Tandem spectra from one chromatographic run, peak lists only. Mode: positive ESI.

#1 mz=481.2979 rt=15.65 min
253.1577/1.00
225.1581/0.83
140.0736/0.81
445.1598/0.44
417.1952/0.43
86.0945/0.29
310.1319/0.28
225.1782/0.24
481.2983/0.23
112.0769/0.22

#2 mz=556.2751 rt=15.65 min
328.1242/1.00
441.2131/0.73
556.2761/0.70
171.0917/0.59
144.0785/0.47
229.1506/0.33
300.1199/0.20
328.1482/0.18
538.2451/0.15
199.0840/0.14

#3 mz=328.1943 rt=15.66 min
154.0865/1.00
155.0917/0.90
187.0832/0.76
254.1547/0.75
91.0537/0.47
108.0763/0.37
126.0927/0.36
153.0627/0.21
234.0449/0.21
81.0300/0.20

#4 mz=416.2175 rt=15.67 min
223.1456/1.00
138.0543/0.92
110.0582/0.90
144.1026/0.55
86.0944/0.48
120.0784/0.38
251.1290/0.36
398.3169/0.31
166.0795/0.25
82.0680/0.24

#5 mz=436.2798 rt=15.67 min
210.1136/1.00
199.1738/0.57
86.0960/0.42
193.0856/0.36
136.0751/0.35
210.0790/0.29
323.1576/0.22
198.1264/0.13
323.1749/0.12
147.0487/0.11

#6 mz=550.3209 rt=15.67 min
229.1547/1.00
550.3156/0.47
70.0668/0.30
532.1817/0.22
342.2234/0.21
391.2424/0.16
86.0966/0.10
209.0872/0.07
414.0707/0.07
183.1427/0.07

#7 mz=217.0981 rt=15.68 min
217.0982/1.00
121.0751/0.73
80.0521/0.50
159.0925/0.31
53.0410/0.31
155.0689/0.18
149.0647/0.14
107.0614/0.10
173.0775/0.09
94.0637/0.09

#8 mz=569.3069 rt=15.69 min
454.2401/1.00
341.1603/0.87
569.3033/0.84
185.1077/0.46
158.0953/0.29
280.1282/0.17
324.1357/0.15
168.0789/0.13
184.0690/0.12
230.1252/0.11

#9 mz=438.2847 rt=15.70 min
343.1479/1.00
438.2784/0.99
124.0379/0.75
170.0366/0.70
166.0776/0.70
264.0878/0.44
212.0599/0.39
132.1027/0.16

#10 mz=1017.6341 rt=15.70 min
1000.5901/1.00
1001.1061/0.75
147.1033/0.50
1009.1331/0.38
1000.6420/0.38
813.3362/0.34
70.0731/0.10
149.0786/0.10
131.0683/0.05

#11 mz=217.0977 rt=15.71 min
217.0940/1.00
121.0753/0.50
80.0497/0.43
105.0476/0.27
149.0661/0.18
53.0418/0.17
189.1056/0.17
159.1004/0.14
155.0638/0.09
128.0617/0.06

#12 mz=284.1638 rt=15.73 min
170.0950/1.00
284.1675/0.60
168.0791/0.17
154.0713/0.15
167.0736/0.09
141.0729/0.08
99.0415/0.07
153.0661/0.04

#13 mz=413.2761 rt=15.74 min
144.1007/1.00
70.0689/0.30
395.2776/0.20
377.2940/0.19
301.1363/0.13
197.1174/0.11

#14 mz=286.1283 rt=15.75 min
137.0223/1.00
172.0604/0.87
204.0953/0.35
154.0521/0.33
240.1276/0.21
204.1076/0.21
55.0592/0.15
178.1168/0.13
258.0823/0.12
138.0503/0.12

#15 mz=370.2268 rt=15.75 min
370.2310/1.00
289.1778/0.25
145.1024/0.18
197.1293/0.16
98.0566/0.07
144.0955/0.07
168.0702/0.05
128.0657/0.04

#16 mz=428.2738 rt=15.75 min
212.1281/1.00
204.1103/0.84
86.0994/0.82
410.1617/0.53
72.0858/0.36
184.1303/0.36
269.1420/0.32
197.1194/0.28
197.1333/0.28
255.0679/0.21

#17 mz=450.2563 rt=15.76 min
450.2524/1.00
252.1221/0.38
351.1871/0.38
305.1735/0.22
178.0887/0.22
378.2020/0.18
234.1117/0.14
409.2099/0.11
219.1118/0.08
139.0324/0.06

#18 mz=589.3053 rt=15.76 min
229.1476/1.00
230.1564/0.67
120.0816/0.40
70.0667/0.29
543.1967/0.22
230.1443/0.14
571.2766/0.06

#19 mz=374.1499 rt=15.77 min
209.0727/1.00
154.0607/0.61
269.9933/0.60
275.1632/0.54
181.0758/0.49
358.0675/0.49
268.0114/0.27
270.0147/0.18
154.0744/0.17
374.1513/0.10

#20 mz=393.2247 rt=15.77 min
393.2214/1.00
375.2069/0.18
375.2732/0.14
287.1705/0.13
252.1607/0.11
150.0329/0.10
189.1369/0.09
329.1389/0.09
147.0838/0.06
151.0268/0.04

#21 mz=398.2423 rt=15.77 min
398.2481/1.00
362.2831/0.33
151.1219/0.17
352.2355/0.13
380.2801/0.11
345.2529/0.10
137.1070/0.10
251.1771/0.09
352.1447/0.08
344.2663/0.08

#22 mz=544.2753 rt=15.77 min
320.1552/1.00
263.1399/0.48
544.2778/0.47
70.0671/0.24
526.2551/0.21
197.1298/0.20
187.1083/0.19
127.0880/0.17
351.2099/0.15
526.1899/0.14

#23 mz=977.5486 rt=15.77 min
977.5423/1.00
974.4235/0.02
610.2956/0.01
84.0472/0.01

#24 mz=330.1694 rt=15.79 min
312.1576/1.00
198.0923/0.75
330.1727/0.23
161.0594/0.07
180.0800/0.06
222.1671/0.04

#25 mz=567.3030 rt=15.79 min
360.1949/1.00
263.1378/0.70
226.1189/0.47
567.3067/0.28
393.2549/0.28
354.1824/0.28
209.0959/0.28
70.0684/0.23
181.0982/0.23
354.1705/0.17

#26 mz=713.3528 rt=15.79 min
713.3543/1.00
245.1143/0.96
360.1930/0.55
489.2311/0.52
217.1327/0.40
229.1552/0.25
70.0672/0.18
469.2451/0.15
230.1555/0.12
570.3088/0.11

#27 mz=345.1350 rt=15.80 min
284.1057/1.00
227.0637/0.73
285.1200/0.73
253.0904/0.60
147.0458/0.59
270.0899/0.40
255.0681/0.34
193.0698/0.30
185.0638/0.29
79.0571/0.29

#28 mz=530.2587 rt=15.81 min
144.1017/1.00
530.2602/0.77
291.1707/0.57
240.0987/0.30
120.0833/0.27
129.0652/0.24
212.1017/0.10
70.0667/0.09
151.0441/0.08
240.0904/0.08

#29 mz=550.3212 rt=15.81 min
326.2026/1.00
229.1544/0.24
70.0649/0.17
504.2979/0.10
249.0979/0.05
243.1753/0.05

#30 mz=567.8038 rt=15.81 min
360.1845/1.00
263.1400/0.44
280.1559/0.31
393.2569/0.31
361.1873/0.27
209.0961/0.19
421.2436/0.19
226.1247/0.18
264.1365/0.15
355.1827/0.15

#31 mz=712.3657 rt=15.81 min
712.3568/1.00
229.1522/0.79
473.2655/0.36
484.2154/0.32
217.1330/0.32
337.1468/0.20
456.2191/0.18
70.0664/0.12
360.1922/0.11
245.1281/0.09

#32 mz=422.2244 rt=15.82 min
309.1415/1.00
404.2076/0.37
291.1263/0.10
252.1168/0.10
96.0433/0.08
129.1013/0.07

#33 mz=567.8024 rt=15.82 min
360.1963/1.00
264.1450/0.62
354.1725/0.54
263.1360/0.49
393.2393/0.45
355.1871/0.44
361.1977/0.41
226.1203/0.40
70.0660/0.39
421.2371/0.32

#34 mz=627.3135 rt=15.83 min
388.2185/1.00
291.1760/0.16
291.1651/0.06
388.1900/0.05
70.0653/0.05
194.1167/0.04
496.1827/0.04

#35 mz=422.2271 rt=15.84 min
422.2255/1.00
309.1501/0.28
309.1248/0.13
206.1185/0.04

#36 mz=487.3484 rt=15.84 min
487.3435/1.00
175.1175/0.13
329.2232/0.11
369.2537/0.10
158.0881/0.09
469.2395/0.08
469.3438/0.07
70.0670/0.06
277.2196/0.04
264.1691/0.04

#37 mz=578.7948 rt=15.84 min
377.1408/1.00
377.1627/1.00
308.1536/0.90
443.2346/0.81
209.0780/0.74
86.0966/0.66
70.0665/0.59
491.2097/0.57
360.1899/0.49
354.1675/0.48

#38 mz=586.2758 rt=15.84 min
586.2764/1.00
577.7596/0.20
512.7671/0.19
512.7397/0.17
432.7064/0.12
365.1809/0.11
342.6527/0.09
406.6804/0.09
577.7867/0.06
476.2093/0.06

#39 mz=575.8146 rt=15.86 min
360.1942/1.00
263.1426/0.38
354.1762/0.33
226.1142/0.24
421.2270/0.20
280.1663/0.18
70.0676/0.13
209.0912/0.12
181.1004/0.10
488.2551/0.09

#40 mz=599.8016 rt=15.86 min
263.1356/1.00
488.2426/0.26
451.2306/0.20
70.0697/0.14
323.1836/0.09
458.2477/0.08
226.1203/0.07
338.1556/0.04

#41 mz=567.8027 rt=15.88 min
263.1341/1.00
360.1902/0.75
226.1184/0.64
181.1005/0.38
354.1737/0.37
361.1951/0.36
355.1828/0.32
280.1679/0.32
70.0673/0.26
354.1856/0.23

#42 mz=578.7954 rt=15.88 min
415.2445/1.00
383.1682/0.96
360.1859/0.31
72.0815/0.21
70.0670/0.14

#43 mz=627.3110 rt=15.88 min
388.2230/1.00
291.1612/0.21
291.1753/0.20
627.3047/0.12
70.0669/0.10
195.0711/0.07
425.1933/0.05

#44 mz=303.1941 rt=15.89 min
257.1092/1.00
200.1637/0.76
230.0933/0.58
242.0839/0.44
144.0539/0.31
69.0724/0.29
215.0836/0.25
303.1960/0.25
240.1134/0.13
128.0650/0.13

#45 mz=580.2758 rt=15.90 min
421.1847/1.00
467.1711/0.57
233.1690/0.53
233.1476/0.25
120.0805/0.20
467.2041/0.18
120.0737/0.16
69.0719/0.13
261.1614/0.13
70.0666/0.07

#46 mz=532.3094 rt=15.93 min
263.1365/1.00
487.2709/0.24
183.0670/0.23
70.0677/0.16
487.2416/0.14
514.2086/0.12
401.1777/0.11
514.3223/0.09
322.1796/0.05

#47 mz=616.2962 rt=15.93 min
392.1795/1.00
227.1060/0.31
70.0674/0.18
199.1028/0.14
277.1191/0.13
598.2727/0.10
374.1797/0.08
322.1657/0.07
86.0989/0.05
245.1146/0.04

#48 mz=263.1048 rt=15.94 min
188.0373/1.00
84.0450/0.55
257.0931/0.55
217.1361/0.43
70.0675/0.42
103.0563/0.36
121.9931/0.34
96.9827/0.26
67.9816/0.24
136.0113/0.23

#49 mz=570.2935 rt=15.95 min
342.1452/1.00
570.2854/0.93
455.2336/0.92
158.0947/0.36
185.1042/0.36
314.1517/0.25
229.1515/0.24
116.0685/0.17
196.0694/0.14
168.0798/0.14

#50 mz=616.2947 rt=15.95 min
392.1921/1.00
616.3038/0.68
227.1052/0.42
374.1702/0.24
199.1062/0.18
598.2548/0.17
70.0652/0.16
197.1232/0.15
222.0262/0.11
392.1590/0.11

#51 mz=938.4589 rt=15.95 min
710.3069/1.00
938.4615/0.76
466.1866/0.28
682.3173/0.18
473.2770/0.11
258.1059/0.09
563.2357/0.09
920.4568/0.07
229.1528/0.07
682.3510/0.07

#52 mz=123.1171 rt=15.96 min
81.9366/1.00
55.9353/0.79
72.9411/0.18
51.0267/0.10
77.0381/0.10
71.9345/0.05

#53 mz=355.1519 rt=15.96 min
355.1520/1.00
250.9626/0.44
267.0009/0.34
209.0697/0.17
73.0484/0.13
152.0655/0.07
320.2383/0.05
229.0465/0.04

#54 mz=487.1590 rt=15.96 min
263.1390/1.00
70.0672/0.25
197.1286/0.06

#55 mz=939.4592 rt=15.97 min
695.3329/1.00
711.3247/0.72
939.4460/0.55
710.3029/0.48
695.3630/0.46
489.2375/0.36
451.2165/0.22
338.1356/0.19
667.3427/0.17
683.3122/0.15

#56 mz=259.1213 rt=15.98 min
154.0613/1.00
127.0519/0.57
181.0785/0.46
181.0676/0.31
223.1210/0.28
174.0074/0.18
91.0569/0.13
153.1245/0.06
81.0678/0.04

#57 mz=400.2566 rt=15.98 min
400.2544/1.00
354.1725/0.20
329.1730/0.20
131.0817/0.12
86.0962/0.10
145.0641/0.10
175.1159/0.07
116.0733/0.06
86.1076/0.05
70.0635/0.02

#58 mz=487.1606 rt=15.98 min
263.1388/1.00
70.0680/0.23
229.1522/0.04

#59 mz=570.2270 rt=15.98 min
342.1483/1.00
455.2357/0.52
185.1100/0.49
158.0961/0.48
229.1530/0.33
455.2141/0.29
314.1540/0.19
156.0776/0.19
570.2318/0.13
196.0787/0.12

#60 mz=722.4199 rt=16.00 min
722.4258/1.00
694.4211/0.32
707.3257/0.14
424.2080/0.11
131.0729/0.05
215.1328/0.04
244.0827/0.02

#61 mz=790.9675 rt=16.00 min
782.4583/1.00
782.4926/0.60
555.3084/0.34
782.9637/0.30
147.1014/0.15
277.1713/0.12
203.1236/0.10
73.0671/0.09
555.2568/0.08

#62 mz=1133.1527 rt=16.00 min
1133.1477/1.00
1133.6298/0.33
1133.1066/0.33
1133.2133/0.08
1132.6277/0.06
1133.5179/0.04
1133.4812/0.04
1133.0685/0.03
1133.4290/0.03

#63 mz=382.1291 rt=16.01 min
244.0958/1.00
216.0984/0.16
215.0904/0.14
188.0660/0.08
354.1337/0.07
270.1073/0.06
193.0854/0.05
134.0619/0.04

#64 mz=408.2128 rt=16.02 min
234.1519/1.00
130.0477/0.72
147.0766/0.43
86.0984/0.19
294.1186/0.15
161.0670/0.11
84.0458/0.11
166.0814/0.09
148.0764/0.08
249.1212/0.07

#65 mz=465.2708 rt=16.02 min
144.1021/1.00
257.1812/0.39
70.0671/0.30
257.1942/0.14
209.0925/0.12
294.1743/0.12
181.1033/0.12
86.0981/0.07
191.0738/0.06
181.0897/0.05

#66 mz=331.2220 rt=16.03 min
144.1038/1.00
313.1622/0.79
98.9872/0.16
86.1035/0.14
160.1353/0.12
199.0973/0.10
199.0847/0.09
181.0910/0.07
80.9732/0.07
313.1830/0.07

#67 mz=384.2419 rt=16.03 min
140.0682/1.00
229.1482/0.43
339.1505/0.39
228.9299/0.32
227.1094/0.32
366.2417/0.27
267.1767/0.23
243.1808/0.22
235.1473/0.22
189.1193/0.19

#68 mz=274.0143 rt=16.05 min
201.0471/1.00
173.0475/0.18
182.1066/0.14
77.0385/0.09
77.0441/0.09
153.0208/0.09
55.9361/0.08
183.0333/0.05
144.0615/0.04

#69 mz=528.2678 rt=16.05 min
365.2017/1.00
252.1252/0.36
319.1997/0.27
252.1017/0.14
347.1974/0.07
86.0973/0.05

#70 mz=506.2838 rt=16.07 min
86.0995/1.00
212.1295/0.72
184.1267/0.54
325.1989/0.46
212.1183/0.40
295.1561/0.27
295.1692/0.27
442.1533/0.22
69.0748/0.09
99.0500/0.07

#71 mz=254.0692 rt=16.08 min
98.9780/1.00
153.0202/0.24
115.0565/0.14
56.9704/0.11
55.9656/0.07
54.9865/0.04

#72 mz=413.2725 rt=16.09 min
144.1027/1.00
413.2773/0.42
197.1240/0.35
70.0675/0.14
368.2145/0.08
395.1041/0.05
368.2321/0.05
86.0980/0.05

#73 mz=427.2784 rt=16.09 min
427.2754/1.00
235.1419/0.49
373.2446/0.41
218.1209/0.34
409.2567/0.34
409.2812/0.34
356.2103/0.30
268.1834/0.24
86.0992/0.22
126.0875/0.18

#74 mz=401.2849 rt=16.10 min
401.2877/1.00
295.1022/0.10
305.0850/0.06
175.0461/0.04
365.2943/0.04
348.2882/0.04
144.0783/0.01
131.0551/0.01
86.1018/0.01

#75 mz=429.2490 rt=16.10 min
144.0802/1.00
383.1826/0.89
171.0944/0.82
411.1324/0.41
269.1256/0.37
171.0819/0.36
154.0680/0.34
429.2479/0.31
411.2855/0.31
156.0743/0.19

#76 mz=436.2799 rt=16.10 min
436.2784/1.00
277.1868/0.17
86.0967/0.10
225.1495/0.09
96.0435/0.08
182.1585/0.08
299.2038/0.07
149.0212/0.04
182.1499/0.04
157.0898/0.04

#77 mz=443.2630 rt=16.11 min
326.1917/1.00
288.0344/0.55
158.1022/0.46
143.0730/0.41
196.0816/0.32
298.1852/0.32
167.9889/0.24
130.0612/0.24
143.1169/0.22
185.1031/0.19

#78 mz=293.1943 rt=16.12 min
91.0536/1.00
247.0573/0.83
56.9667/0.40
105.0656/0.36
91.0593/0.17
81.0722/0.16
293.1982/0.15
98.9789/0.09

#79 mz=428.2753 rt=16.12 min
198.1111/1.00
170.1207/0.80
231.1709/0.64
72.0806/0.49
297.1714/0.33
99.0443/0.29
382.1216/0.19
86.0945/0.12
152.1058/0.12
145.1099/0.12

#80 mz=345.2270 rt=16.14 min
235.0065/1.00
291.1938/1.00
114.9463/0.29
131.0849/0.26
155.0963/0.22
273.1903/0.22
218.0686/0.20
119.0833/0.20
174.9875/0.18
159.0289/0.17

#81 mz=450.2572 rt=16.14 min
450.2585/1.00
337.1693/0.35
238.1022/0.15
220.0937/0.06
291.1673/0.06

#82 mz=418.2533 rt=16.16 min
231.1335/1.00
140.0737/0.50
86.0983/0.39
301.2125/0.16
259.1310/0.15
140.0630/0.15
400.1920/0.13
225.1601/0.09
98.9741/0.06

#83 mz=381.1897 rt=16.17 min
335.1820/1.00
289.1714/0.44
159.1029/0.42
145.0974/0.31
335.2033/0.30
345.1820/0.27
187.0291/0.20
145.0719/0.18
121.0613/0.16
91.0536/0.14

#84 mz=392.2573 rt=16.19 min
149.0248/1.00
150.0289/0.71
120.0810/0.27
261.1534/0.17
233.1691/0.16
71.0884/0.11
339.2453/0.09
150.0182/0.09
121.0310/0.09
86.1005/0.07

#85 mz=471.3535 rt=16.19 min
245.1812/1.00
86.0978/0.54
199.1810/0.45
227.1781/0.35
199.1684/0.17
471.3491/0.16
340.2455/0.08
227.1593/0.06
340.2643/0.04

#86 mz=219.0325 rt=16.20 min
98.9770/1.00
201.1318/0.80
127.0575/0.47
203.1385/0.25
71.9549/0.25
186.0705/0.24
54.9948/0.22
77.0421/0.21
55.9377/0.20
118.9194/0.19

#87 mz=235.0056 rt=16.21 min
174.9820/1.00
72.9381/0.61
91.0588/0.45
130.9000/0.44
129.0738/0.32
148.9095/0.29
193.9353/0.26
177.0654/0.25
55.9368/0.25
70.9611/0.24

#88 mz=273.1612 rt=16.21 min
200.0683/1.00
172.0823/0.16
115.0560/0.13
103.0525/0.12
170.0685/0.05
105.0360/0.04

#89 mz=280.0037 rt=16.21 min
149.0223/1.00
150.0249/0.76
202.0468/0.20
122.0310/0.12
201.0499/0.12
65.0396/0.09
104.0642/0.06
55.9334/0.05
148.0728/0.04

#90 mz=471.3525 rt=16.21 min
86.0982/1.00
245.1837/0.66
227.1716/0.66
199.1727/0.36
199.1826/0.28
471.3494/0.26
427.2251/0.25
293.0170/0.15
241.0867/0.14
227.1859/0.09

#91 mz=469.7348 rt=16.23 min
229.1585/1.00
337.1481/0.52
258.1209/0.45
70.0682/0.36
280.0026/0.32
98.0943/0.19
229.1470/0.14
120.0811/0.05

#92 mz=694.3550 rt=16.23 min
226.1179/1.00
694.3460/0.87
217.1346/0.37
470.2411/0.37
70.0660/0.25
441.2319/0.24
469.2391/0.21
244.1312/0.20
322.1767/0.16
470.2104/0.14

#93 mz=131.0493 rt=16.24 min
72.9378/1.00
55.9369/0.33
71.9278/0.18
89.9375/0.18
56.9704/0.15
103.0524/0.05

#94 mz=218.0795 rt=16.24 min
200.1240/1.00
84.0811/0.29
200.1378/0.22
152.1066/0.21
138.0911/0.18
156.0963/0.18
128.1064/0.16
70.0682/0.14
201.0451/0.08
55.0598/0.06

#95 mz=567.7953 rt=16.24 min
263.1410/1.00
360.1889/0.89
355.1595/0.82
360.2112/0.57
393.2531/0.56
181.0973/0.43
421.2431/0.34
280.1642/0.34
227.1041/0.30
452.2060/0.21

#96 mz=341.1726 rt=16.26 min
341.1758/1.00
167.0864/0.16
313.2198/0.15
281.1408/0.09
141.0695/0.08
165.0721/0.07
86.0919/0.06
152.0664/0.06
265.0653/0.06
239.0826/0.05

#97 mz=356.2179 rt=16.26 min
86.0968/1.00
197.1303/1.00
132.0996/0.55
196.0786/0.51
199.1076/0.48
158.0953/0.44
125.0748/0.39
84.0457/0.39
144.0986/0.38
168.0823/0.36

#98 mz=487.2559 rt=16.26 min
229.1528/1.00
70.0678/0.34
231.1132/0.17
487.2497/0.11
120.0778/0.08
356.1594/0.05
469.3585/0.05

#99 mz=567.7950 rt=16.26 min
360.1928/1.00
355.1614/0.68
263.1370/0.38
70.0666/0.33
181.0941/0.29
280.1635/0.29
227.1081/0.28
470.2502/0.22
383.1693/0.20
86.0984/0.16

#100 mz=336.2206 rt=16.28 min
300.2286/1.00
318.2433/0.94
275.2018/0.91
319.1924/0.34
262.1336/0.32
175.0991/0.17
149.9674/0.15
149.0989/0.15
208.1035/0.14
133.0894/0.13

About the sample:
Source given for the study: vinegar
MS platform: Agilent 5977B,  TripleTOF5600
Sample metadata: material: commercial vinegar
Project: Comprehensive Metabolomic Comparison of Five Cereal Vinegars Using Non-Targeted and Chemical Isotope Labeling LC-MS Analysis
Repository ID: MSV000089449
